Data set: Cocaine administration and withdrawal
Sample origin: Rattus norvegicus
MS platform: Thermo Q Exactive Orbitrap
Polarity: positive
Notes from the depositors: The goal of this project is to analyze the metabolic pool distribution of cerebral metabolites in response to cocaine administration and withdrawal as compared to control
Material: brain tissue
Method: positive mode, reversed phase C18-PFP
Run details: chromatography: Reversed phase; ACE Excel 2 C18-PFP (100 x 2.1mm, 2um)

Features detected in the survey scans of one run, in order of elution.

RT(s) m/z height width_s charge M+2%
84 218.1 5.4e4 2 - -
84 201.2 4.8e4 18 - -
84 322.9 4.4e4 2 - -
84 247.2 4.2e4 3 - -
84 226.2 3.8e4 2 - -
84 189.1 3.6e4 2 - -
84 339.1 2.9e4 3 - -
84 474.7 2.8e4 3 - -
84 325.0 2.8e4 4 - -
84 319.3 4.0e4 6 - -
84 311.0 3.1e4 4 - -
84 364.1 3.0e4 7 - -
85 357.1 7.6e4 2 1 -
85 103.2 5.6e4 23 - -
85 287.2 5.0e4 2 - -
85 289.0 4.2e4 6 - -
85 305.2 8.9e4 3 1 30
85 259.1 8.8e4 2 - -
85 335.2 5.3e4 4 - -
85 346.1 4.8e4 2 - -
85 415.9 4.0e4 3 - -
85 397.1 3.5e4 2 - -
85 307.9 3.4e4 2 - -
86 429.9 1.0e5 2 - -
86 260.2 7.1e4 2 - -
86 288.2 4.1e4 5 - -
86 208.2 4.0e4 3 - -
86 347.1 3.4e4 3 - -
86 209.2 2.8e4 4 - -
86 343.1 4.0e4 3 - -
86 175.1 7.4e4 2 - -
86 423.6 6.2e4 2 - -
86 211.1 3.7e4 4 - -
87 176.2 4.9e4 2 - -
87 161.3 4.5e4 3 - -
87 219.2 4.3e4 2 - -
87 159.2 3.5e4 19 - -
87 369.2 3.1e4 2 - -
87 420.0 3.1e4 3 - -
87 268.2 1.2e5 2 - -
87 569.2 2.9e4 3 1 -
88 503.2 7.5e4 2 1 26
88 671.1 6.1e4 2 1 -
88 501.1 5.7e4 2 1 -
88 245.0 4.9e4 3 - -
88 453.2 4.5e4 3 - -
88 341.8 4.2e4 3 - -
88 446.2 3.6e4 2 - -
88 455.2 3.1e4 2 1 -
88 203.1 5.3e4 2 - -
88 700.0 5.2e4 2 - -
88 511.8 4.2e4 2 - -
88 512.6 4.0e4 2 1 -
88 447.5 3.2e4 2 - -
88 210.0 3.0e4 10 - -
88 448.3 3.0e4 3 - -
88 294.1 2.8e4 3 - -
88 429.3 2.7e4 2 - -
88 293.5 2.7e4 3 - -
88 191.9 1.2e5 2 1 -
88 333.8 9.2e4 2 1 -
88 237.1 5.9e4 2 - -
88 389.6 5.6e4 2 - -
88 304.2 2.9e4 6 - -
89 275.3 3.7e4 2 - -
89 299.7 2.9e4 3 - -
89 235.1 4.6e4 2 - -
89 522.1 2.8e4 4 - -
89 208.2 2.8e4 4 - -
89 391.0 2.7e4 3 - -
89 390.1 2.7e4 2 - -
90 365.6 3.0e4 2 - -
90 439.8 2.9e4 1 - -
90 593.1 2.7e4 2 - -
90 152.2 5.5e4 2 - -
90 820.7 5.2e4 2 - -
90 567.9 4.0e4 1 - -
90 834.5 3.9e4 1 - -
90 860.8 3.2e4 1 - -
90 329.0 9.3e4 2 1 -
90 431.1 6.6e4 2 1 -
90 966.7 5.6e4 1 - -
90 820.0 5.3e4 2 - -
90 176.2 4.5e4 2 - -
90 412.9 4.2e4 2 - -
90 818.6 4.1e4 1 - -
90 805.5 4.1e4 2 - -
90 215.3 3.0e4 2 - -
91 138.2 7.6e4 2 - -
91 96.2 6.7e4 5 - -
91 699.9 5.7e4 2 1 -
91 280.1 2.7e4 2 - -
91 366.3 2.7e4 2 - -
91 565.0 3.7e4 2 1 -
91 417.9 3.2e4 2 - -
91 278.3 3.1e4 4 - -
92 194.4 5.8e4 4 - -
92 561.8 3.5e4 1 - -
92 248.0 3.2e4 3 - -
92 375.2 1.1e5 2 1 -
